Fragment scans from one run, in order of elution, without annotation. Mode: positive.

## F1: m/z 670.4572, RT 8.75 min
peaks <- data.frame(mz = c(175.1297, 233.1740, 325.2028, 365.1335, 447.2940, 563.3845, 667.4095, 667.4471, 667.5144, 668.3986, 668.5259, 670.4574),
  intensity = c(1, 1, 2, 3, 1, 1, 2, 4, 5, 2, 2, 100))

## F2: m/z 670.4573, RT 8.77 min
peaks <- data.frame(mz = c(157.1046, 325.2008, 331.2090, 365.1362, 366.1391, 389.2543, 447.2940, 505.3336, 621.4199, 666.4381, 667.4061, 667.4457, 667.4963, 667.5140, 668.4011, 668.4583, 668.5219, 670.4579),
  intensity = c(1, 2, 1, 1, 1, 1, 1, 1, 1, 1, 3, 3, 2, 2, 2, 1, 2, 100))

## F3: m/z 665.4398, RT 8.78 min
peaks <- data.frame(mz = c(117.0905, 186.1236, 233.1788, 279.0575, 295.2201, 323.0844, 325.2011, 331.2062, 339.2516, 357.2629, 358.2597, 365.1354, 389.2520, 393.1973, 401.2885, 402.2849, 437.2303, 445.3206, 505.3362, 563.3911, 621.4128, 662.4275, 662.9284, 663.4066, 663.4627, 663.8921, 663.9392, 665.4419),
  intensity = c(3, 3, 3, 4, 2, 6, 3, 3, 3, 14, 3, 9, 3, 4, 14, 3, 5, 4, 4, 3, 3, 3, 4, 5, 13, 3, 4, 100))

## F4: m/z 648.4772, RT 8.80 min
peaks <- data.frame(mz = c(87.0464, 108.0860, 117.0929, 157.1217, 175.1323, 337.1058, 338.1090, 645.4852),
  intensity = c(5, 6, 10, 4, 7, 100, 12, 4))

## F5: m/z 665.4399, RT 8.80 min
peaks <- data.frame(mz = c(117.0908, 175.1292, 279.0590, 295.2249, 313.2353, 323.0872, 325.1999, 331.2054, 337.1065, 357.2578, 365.1367, 389.2436, 393.1984, 401.2937, 402.2924, 437.2212, 481.2689, 505.3207, 563.3770, 619.4222, 662.4248, 663.3933, 663.4739, 665.4399),
  intensity = c(4, 2, 3, 3, 3, 6, 4, 2, 2, 17, 5, 2, 3, 11, 2, 4, 3, 3, 3, 2, 3, 5, 10, 100))

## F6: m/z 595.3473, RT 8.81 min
peaks <- data.frame(mz = c(177.1145, 465.2220, 539.2872, 592.3992, 593.3636, 595.3492),
  intensity = c(5, 4, 11, 6, 21, 100))

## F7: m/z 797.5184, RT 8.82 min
peaks <- data.frame(mz = c(117.0976, 184.0729, 323.0868, 337.1097, 339.2491, 367.1195, 401.2903, 445.3165, 489.3421, 569.3047, 777.5482, 795.5447, 797.5174),
  intensity = c(2, 4, 7, 2, 2, 6, 7, 6, 4, 2, 2, 3, 100))

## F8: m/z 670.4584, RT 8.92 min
peaks <- data.frame(mz = c(115.0759, 325.1989, 357.2674, 358.2646, 365.1364, 407.2039, 667.3598, 667.4322, 667.5298, 668.4252, 670.4555),
  intensity = c(3, 3, 3, 3, 9, 4, 3, 15, 4, 7, 100))

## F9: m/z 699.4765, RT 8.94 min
peaks <- data.frame(mz = c(117.0919, 175.1303, 311.2950, 337.1083, 621.4182, 697.4189, 699.4789),
  intensity = c(1, 1, 2, 1, 1, 2, 100))

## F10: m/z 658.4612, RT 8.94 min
peaks <- data.frame(mz = c(115.0761, 117.0903, 157.1224, 282.2728, 329.1923, 387.2316, 503.3190, 621.4198, 632.4214, 643.4544, 655.4314, 655.9351, 656.4406, 656.9418),
  intensity = c(16, 5, 5, 4, 5, 6, 5, 4, 4, 6, 100, 85, 27, 16))

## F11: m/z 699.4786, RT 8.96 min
peaks <- data.frame(mz = c(117.0912, 233.1758, 313.1934, 331.2056, 337.1092, 371.2418, 389.2541, 447.2875, 448.3047, 505.3379, 679.4543, 697.4738, 699.4781),
  intensity = c(1, 1, 1, 1, 1, 1, 1, 1, 1, 1, 1, 1, 100))

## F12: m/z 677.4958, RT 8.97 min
peaks <- data.frame(mz = c(87.0440, 99.0806, 108.0849, 115.0760, 117.0910, 157.1204, 175.1323, 337.1041, 338.1068, 365.1369, 366.1395),
  intensity = c(6, 5, 8, 4, 19, 5, 9, 46, 8, 100, 20))

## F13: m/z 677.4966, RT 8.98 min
peaks <- data.frame(mz = c(99.0810, 108.0859, 115.0751, 117.0911, 137.1065, 157.1239, 175.1326, 337.1049, 338.1097, 365.1361, 366.1375),
  intensity = c(6, 14, 6, 14, 5, 10, 12, 53, 9, 100, 18))

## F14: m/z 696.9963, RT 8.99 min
peaks <- data.frame(mz = c(117.0907, 157.1011, 157.1234, 175.1329, 331.2128, 337.1064, 389.2548, 447.2911, 505.3282, 563.3781, 619.4047, 621.4137, 679.4442, 693.4648, 695.4555),
  intensity = c(72, 70, 37, 59, 46, 38, 66, 45, 47, 30, 31, 58, 31, 70, 100))

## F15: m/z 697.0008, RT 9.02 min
peaks <- data.frame(mz = c(157.1030, 313.1920, 337.1089, 384.3282, 389.2544, 401.3707, 447.2944, 505.3362, 545.3593, 563.3790, 621.4219, 665.6011, 679.4595, 693.4735, 695.4068, 695.4457, 695.4811),
  intensity = c(53, 24, 52, 100, 53, 27, 58, 35, 25, 37, 33, 35, 44, 39, 28, 46, 45))

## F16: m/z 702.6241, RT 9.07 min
peaks <- data.frame(mz = c(355.2988, 365.1331, 384.3264, 385.3279, 401.3546, 402.3566, 665.5990, 666.6022, 698.9725, 699.4772, 699.9788, 700.4811, 700.9781),
  intensity = c(5, 7, 48, 14, 21, 7, 15, 7, 16, 100, 75, 40, 15))

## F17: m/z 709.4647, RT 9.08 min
peaks <- data.frame(mz = c(108.0858, 175.1334, 233.1722, 273.1855, 279.0613, 323.0860, 337.1047, 357.2598, 365.1372, 366.1384, 367.1201, 401.2882, 402.2894, 419.2216, 437.2256, 445.3065, 706.4727, 707.3325, 707.4073, 707.4949, 707.8317, 709.4648),
  intensity = c(9, 4, 3, 3, 6, 15, 5, 12, 68, 18, 4, 7, 4, 4, 4, 4, 6, 8, 6, 14, 13, 100))

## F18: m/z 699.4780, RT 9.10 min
peaks <- data.frame(mz = c(105.0699, 115.0717, 175.1322, 355.2988, 367.3002, 384.3270, 385.3299, 386.3221, 401.3545, 402.3553, 563.3829, 665.5961, 666.5958, 667.6133, 697.4634, 697.9469, 699.4758),
  intensity = c(2, 2, 3, 2, 2, 35, 10, 2, 19, 3, 2, 12, 2, 1, 5, 1, 100))

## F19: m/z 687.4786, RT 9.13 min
peaks <- data.frame(mz = c(115.0760, 117.0917, 175.1352, 311.1819, 329.1930, 387.2404, 389.2546, 445.2758, 447.2909, 503.3250, 505.3317, 561.3633, 620.4120, 661.9518, 679.4669, 684.4536, 684.9546, 685.3130, 685.4589, 685.8165, 685.9514),
  intensity = c(27, 4, 5, 5, 5, 9, 9, 10, 5, 7, 5, 7, 4, 5, 6, 100, 93, 10, 33, 8, 13))

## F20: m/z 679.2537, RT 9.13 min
peaks <- data.frame(mz = c(337.1048, 338.1071, 365.1367, 366.1418, 381.3847, 645.6333, 677.4435),
  intensity = c(49, 10, 100, 21, 14, 12, 6))

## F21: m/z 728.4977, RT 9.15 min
peaks <- data.frame(mz = c(115.0765, 117.0915, 175.1311, 186.1245, 233.1746, 295.0085, 313.1999, 389.2497, 447.2910, 563.3793, 621.4105, 679.4542, 724.4837, 724.9668, 725.4925, 725.8320, 725.9957, 726.1614, 726.5034, 726.8380, 728.4979),
  intensity = c(1, 1, 1, 2, 1, 1, 1, 1, 1, 1, 1, 1, 1, 3, 5, 5, 1, 4, 1, 1, 100))

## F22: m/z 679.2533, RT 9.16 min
peaks <- data.frame(mz = c(337.1051, 338.1078, 365.1362, 366.1403, 381.3872, 645.6354, 677.4398),
  intensity = c(44, 9, 100, 20, 9, 8, 4))

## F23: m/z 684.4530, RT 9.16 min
peaks <- data.frame(mz = c(115.0760, 185.1177, 295.0120, 337.1054, 338.1056, 339.1064, 364.3585, 365.1405, 365.3680, 366.1385, 367.1460, 381.3857, 382.3843, 383.3849, 445.2774, 447.2929, 503.3244, 645.6313, 646.6302, 661.4518, 680.9440, 681.4523, 682.4595, 684.4535),
  intensity = c(3, 2, 4, 2, 3, 2, 3, 4, 2, 4, 4, 19, 6, 2, 3, 2, 3, 12, 9, 3, 9, 10, 3, 100))

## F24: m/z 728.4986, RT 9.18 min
peaks <- data.frame(mz = c(99.0807, 117.0936, 175.1288, 233.1744, 331.2068, 389.2532, 447.2926, 505.3295, 563.3774, 679.4585, 724.9732, 725.4936, 725.8330, 725.9655, 726.1650, 726.4822, 726.7510, 726.8232, 728.4993),
  intensity = c(1, 1, 1, 1, 1, 1, 1, 1, 1, 1, 1, 3, 3, 1, 2, 1, 1, 1, 100))

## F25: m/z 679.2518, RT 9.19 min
peaks <- data.frame(mz = c(337.1051, 338.1106, 365.0726, 365.1361, 366.1389, 381.3835, 645.6296, 677.4051),
  intensity = c(44, 13, 4, 100, 26, 10, 9, 4))

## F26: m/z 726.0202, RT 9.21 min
peaks <- data.frame(mz = c(99.0813, 115.0755, 117.0893, 157.1226, 175.1321, 186.1248, 233.1766, 331.2099, 337.1027, 365.1331, 389.2523, 429.2864, 447.2909, 505.3319, 563.3741, 564.3752, 621.4206, 661.4596, 679.4585, 680.4742, 723.3898, 723.4846, 723.6081, 724.4010, 724.4738),
  intensity = c(11, 11, 36, 13, 21, 22, 15, 13, 30, 8, 19, 8, 18, 18, 23, 9, 20, 8, 22, 12, 25, 100, 9, 18, 50))

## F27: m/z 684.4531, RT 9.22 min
peaks <- data.frame(mz = c(295.0073, 337.1041, 338.1042, 365.1380, 366.1415, 367.1420, 381.3870, 382.3867, 645.6328, 646.6329, 661.4543, 681.4442, 682.4469, 684.4555),
  intensity = c(8, 15, 6, 12, 14, 6, 15, 8, 16, 7, 7, 9, 7, 100))

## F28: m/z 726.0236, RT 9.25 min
peaks <- data.frame(mz = c(115.0767, 117.0898, 157.1002, 175.1330, 176.1366, 323.0912, 337.1073, 389.2509, 447.2933, 448.3022, 505.3329, 563.3763, 679.4664, 723.3986, 723.4838, 724.4120, 724.4861),
  intensity = c(30, 20, 13, 17, 9, 15, 40, 19, 24, 9, 17, 20, 16, 14, 100, 11, 48))

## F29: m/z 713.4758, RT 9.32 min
peaks <- data.frame(mz = c(81.0335, 87.0448, 108.0860, 115.0755, 117.0900, 175.1324, 233.1734, 311.1865, 313.2003, 337.1051, 357.2568, 387.2318, 389.2528, 401.2841, 445.2716, 447.2941, 505.3392, 561.3663, 563.3801, 619.4107, 621.4330, 677.4406, 679.4622, 690.4780, 690.9659, 710.4683, 711.4308, 713.4762),
  intensity = c(3, 4, 3, 10, 6, 7, 4, 3, 4, 3, 3, 5, 4, 3, 3, 6, 5, 4, 5, 3, 3, 3, 5, 3, 4, 19, 11, 100))

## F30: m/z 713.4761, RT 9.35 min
peaks <- data.frame(mz = c(115.0746, 157.1040, 173.1180, 175.1355, 233.1777, 323.0901, 337.1058, 387.2392, 389.2564, 447.2866, 503.3253, 505.3391, 561.3542, 621.4205, 690.4740, 690.9793, 709.4673, 710.4677, 711.4290, 713.4752),
  intensity = c(6, 3, 3, 2, 3, 2, 3, 2, 4, 4, 3, 3, 2, 3, 4, 6, 2, 10, 7, 100))

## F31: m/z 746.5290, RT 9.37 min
peaks <- data.frame(mz = c(99.0816, 115.0762, 117.0912, 157.1047, 175.1323, 186.1234, 233.1758, 291.2182, 313.1972, 331.2096, 371.2414, 389.2524, 390.2548, 429.2816, 447.2935, 448.2975, 487.3209, 505.3336, 506.3394, 545.3652, 561.3641, 563.3799, 564.3812, 621.4167, 622.4261, 679.4626, 680.4646, 737.5026),
  intensity = c(18, 22, 83, 34, 57, 40, 42, 14, 38, 37, 27, 100, 15, 15, 88, 27, 15, 82, 34, 16, 18, 59, 24, 58, 15, 41, 24, 32))

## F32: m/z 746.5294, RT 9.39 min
peaks <- data.frame(mz = c(99.0809, 115.0753, 117.0908, 157.1042, 157.1198, 175.1322, 186.1234, 233.1730, 313.1981, 331.2082, 371.2399, 387.2352, 389.2518, 390.2554, 447.2934, 448.2974, 503.3184, 505.3369, 506.3397, 561.3651, 563.3770, 564.3804, 621.4214, 622.4233, 679.4648, 680.4654, 737.5076, 738.5000),
  intensity = c(22, 34, 93, 34, 26, 60, 36, 30, 34, 29, 22, 17, 100, 15, 98, 28, 19, 77, 17, 14, 77, 23, 69, 25, 52, 17, 40, 17))

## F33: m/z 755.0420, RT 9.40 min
peaks <- data.frame(mz = c(81.0319, 115.0737, 117.0912, 157.1036, 175.1317, 186.1223, 215.1397, 233.1714, 255.1509, 291.2182, 313.2025, 337.1044, 389.2506, 401.2908, 445.2336, 447.2964, 448.2971, 505.3334, 563.3784, 619.3740, 621.4162, 622.4157, 679.4663, 737.5022, 738.5195, 751.4929, 752.5252, 753.4931),
  intensity = c(8, 12, 12, 14, 17, 10, 9, 12, 10, 9, 9, 8, 26, 8, 8, 36, 8, 32, 30, 8, 19, 17, 16, 19, 8, 9, 13, 100))

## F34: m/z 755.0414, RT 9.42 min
peaks <- data.frame(mz = c(99.0813, 115.0772, 117.0903, 157.1024, 157.1236, 175.1314, 186.1230, 215.1474, 313.1999, 323.0728, 331.2138, 337.1050, 387.2368, 389.2495, 401.2887, 447.2926, 503.3215, 504.3287, 505.3303, 561.3613, 563.3744, 564.3777, 621.4188, 679.4611, 680.4658, 737.5025, 738.5087, 753.4892),
  intensity = c(25, 13, 26, 24, 14, 23, 27, 13, 13, 12, 13, 16, 11, 21, 23, 42, 12, 10, 37, 23, 30, 17, 30, 28, 15, 33, 10, 100))

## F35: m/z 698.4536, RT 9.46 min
peaks <- data.frame(mz = c(101.0555, 117.0844, 337.1034, 384.3300, 385.3265, 401.3510, 675.4457, 675.9465, 698.4509),
  intensity = c(4, 3, 8, 4, 3, 6, 7, 3, 100))

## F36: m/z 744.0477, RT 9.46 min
peaks <- data.frame(mz = c(115.0751, 117.0905, 157.1036, 157.1222, 175.1332, 186.1235, 233.1744, 313.1950, 329.1953, 331.2089, 371.2434, 387.2339, 389.2497, 445.2748, 447.2944, 448.2948, 503.3209, 505.3377, 561.3630, 563.3790, 619.4073, 621.4213, 677.4438, 679.4608, 680.4621, 735.4796, 737.5013, 742.4957),
  intensity = c(53, 49, 26, 19, 34, 13, 23, 25, 17, 21, 19, 32, 29, 29, 75, 18, 31, 48, 20, 47, 15, 41, 15, 30, 15, 12, 34, 100))

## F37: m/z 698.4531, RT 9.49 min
peaks <- data.frame(mz = c(117.0928, 337.1031, 384.3272, 675.4616, 698.4516),
  intensity = c(5, 8, 7, 8, 100))

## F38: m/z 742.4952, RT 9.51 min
peaks <- data.frame(mz = c(99.0769, 115.0744, 117.0888, 157.1017, 175.1329, 185.1165, 186.1264, 197.1121, 233.1724, 329.1927, 331.2010, 337.1042, 387.2316, 389.2480, 445.2767, 447.2935, 503.3190, 504.3184, 505.3358, 561.3573, 563.3770, 621.4171, 677.4594, 679.4398, 719.5065, 719.9930, 737.5006, 742.4960),
  intensity = c(2, 12, 4, 3, 6, 4, 2, 2, 4, 2, 2, 2, 6, 5, 9, 9, 3, 3, 6, 3, 4, 5, 2, 4, 3, 2, 4, 100))

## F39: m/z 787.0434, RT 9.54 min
peaks <- data.frame(mz = c(117.0914, 157.1031, 157.1219, 175.1328, 389.2478, 445.2380, 447.2978, 505.3394, 506.3361, 563.3799, 621.4219, 622.4253, 679.4484, 737.5017, 785.5355, 787.0414),
  intensity = c(2, 2, 1, 2, 1, 1, 1, 2, 1, 1, 1, 1, 1, 1, 5, 100))

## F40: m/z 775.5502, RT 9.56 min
peaks <- data.frame(mz = c(99.0807, 108.0875, 115.0754, 117.0907, 157.1057, 175.1330, 186.1243, 233.1740, 313.1968, 331.2106, 389.2516, 390.2575, 429.2757, 447.2931, 448.2958, 505.3329, 506.3409, 561.3597, 563.3760, 564.3772, 619.3973, 621.4197, 622.4191, 677.4487, 679.4648, 680.4742, 737.4976, 738.5063),
  intensity = c(20, 18, 32, 100, 27, 72, 39, 30, 34, 27, 73, 14, 13, 95, 24, 81, 20, 17, 67, 24, 18, 69, 23, 12, 62, 18, 38, 28))

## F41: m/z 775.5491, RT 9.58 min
peaks <- data.frame(mz = c(99.0806, 115.0752, 117.0909, 157.1023, 157.1196, 175.1325, 186.1239, 233.1749, 313.1972, 331.2065, 371.2402, 387.2362, 389.2516, 390.2588, 445.2776, 447.2936, 448.2996, 503.3229, 505.3365, 506.3344, 561.3622, 563.3771, 564.3821, 621.4208, 622.4244, 679.4609, 680.4640, 737.5005),
  intensity = c(29, 34, 100, 24, 23, 63, 42, 27, 30, 24, 19, 15, 72, 12, 18, 90, 23, 18, 88, 23, 12, 78, 15, 50, 23, 51, 18, 41))

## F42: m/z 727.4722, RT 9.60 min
peaks <- data.frame(mz = c(108.0851, 175.1346, 337.1088, 704.4694, 724.4919, 724.8445, 725.4401, 725.4913, 725.8281, 727.4728),
  intensity = c(4, 4, 4, 3, 8, 4, 4, 10, 21, 100))

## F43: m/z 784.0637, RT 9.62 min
peaks <- data.frame(mz = c(59.0524, 99.0808, 117.0912, 157.1022, 157.1214, 175.1309, 186.1202, 214.1368, 233.1691, 273.1958, 302.2128, 313.2010, 389.2519, 447.2909, 503.3193, 505.3391, 506.3372, 563.3761, 564.3757, 619.4008, 621.4229, 622.4150, 679.4648, 680.4729, 725.8356, 726.5020, 737.5099, 738.5120),
  intensity = c(24, 28, 98, 31, 44, 67, 54, 31, 33, 24, 24, 22, 84, 84, 36, 100, 32, 71, 23, 23, 59, 45, 70, 33, 25, 22, 73, 22))

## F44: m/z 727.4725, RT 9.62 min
peaks <- data.frame(mz = c(87.0457, 117.0905, 505.3359, 704.9760, 724.4908, 725.4984, 725.8250, 727.4749),
  intensity = c(3, 5, 3, 4, 3, 13, 11, 100))

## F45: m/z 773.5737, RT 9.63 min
peaks <- data.frame(mz = c(115.0757, 117.0911, 157.1044, 157.1207, 175.1327, 186.1251, 233.1768, 313.2000, 331.2077, 371.2360, 387.2394, 389.2532, 445.2784, 447.2939, 503.3186, 505.3365, 506.3370, 561.3631, 563.3759, 564.3818, 619.4051, 621.4193, 622.4255, 679.4626, 680.4655, 737.5059, 771.5145, 772.0218),
  intensity = c(47, 70, 34, 35, 63, 54, 28, 28, 26, 22, 26, 81, 32, 100, 36, 79, 21, 25, 92, 24, 24, 60, 18, 61, 25, 58, 41, 47))

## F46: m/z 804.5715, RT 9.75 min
peaks <- data.frame(mz = c(115.0751, 117.0911, 157.1035, 157.1226, 175.1331, 186.1226, 233.1758, 313.1978, 331.2104, 371.2403, 389.2499, 429.2832, 447.2948, 448.2996, 503.3171, 505.3362, 506.3387, 563.3799, 564.3832, 621.4195, 622.4182, 679.4619, 680.4660, 737.5063, 738.5101, 745.1851, 795.5492, 796.5494),
  intensity = c(28, 78, 36, 33, 67, 50, 37, 24, 38, 18, 81, 18, 92, 19, 19, 100, 29, 61, 19, 62, 26, 49, 29, 43, 27, 18, 31, 18))

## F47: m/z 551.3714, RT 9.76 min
peaks <- data.frame(mz = c(174.0717, 203.0931, 232.1165, 233.1140, 282.2833, 365.1494, 494.0059, 551.3700),
  intensity = c(7, 7, 7, 8, 6, 6, 6, 100))

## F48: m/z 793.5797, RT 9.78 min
peaks <- data.frame(mz = c(79.0648, 87.0448, 99.0802, 101.0968, 108.0855, 115.0746, 117.0905, 118.0952, 137.1052, 157.1232, 158.1254, 159.1361, 166.1271, 175.1320, 176.1348, 195.1462, 204.1559, 215.1596, 231.1618, 233.1752, 251.1880, 291.2138, 292.2217, 309.2297, 349.2510, 367.2693, 425.3158, 483.3543),
  intensity = c(7, 37, 26, 8, 100, 62, 88, 6, 45, 62, 7, 16, 33, 89, 13, 8, 15, 10, 7, 62, 11, 18, 7, 17, 7, 16, 13, 7))

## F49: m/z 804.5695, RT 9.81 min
peaks <- data.frame(mz = c(99.0806, 115.0758, 117.0908, 157.1041, 157.1193, 175.1324, 186.1235, 233.1745, 313.1992, 331.2091, 371.2415, 387.2340, 389.2516, 445.2827, 447.2927, 448.2958, 503.3203, 505.3343, 561.3608, 563.3773, 619.4021, 621.4207, 622.4270, 679.4633, 737.4975, 738.5099, 795.5433, 801.0391),
  intensity = c(26, 53, 89, 30, 28, 65, 38, 44, 31, 30, 24, 23, 85, 23, 100, 27, 35, 88, 22, 73, 27, 74, 29, 60, 58, 27, 45, 24))

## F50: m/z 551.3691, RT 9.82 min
peaks <- data.frame(mz = c(154.0544, 155.0782, 174.0719, 175.0714, 203.0947, 209.0311, 232.1148, 233.1133, 249.0586, 261.1338, 551.3694),
  intensity = c(5, 5, 8, 4, 9, 7, 13, 5, 8, 7, 100))

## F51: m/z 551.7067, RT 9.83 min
peaks <- data.frame(mz = c(174.0687, 175.0701, 209.0304, 247.0449, 251.0595, 307.0997, 551.7051),
  intensity = c(8, 10, 5, 5, 7, 5, 100))

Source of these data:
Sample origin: Homo sapiens
Acquired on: maXis
Preparation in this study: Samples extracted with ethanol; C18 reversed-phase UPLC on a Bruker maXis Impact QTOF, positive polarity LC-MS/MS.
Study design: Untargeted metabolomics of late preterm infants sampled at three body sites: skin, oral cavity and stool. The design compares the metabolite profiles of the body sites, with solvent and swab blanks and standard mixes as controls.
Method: C18 RP-UPLC maXis Impact positive mode
Clinical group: healthy late preterm infant
Material: skin swab
Keywords: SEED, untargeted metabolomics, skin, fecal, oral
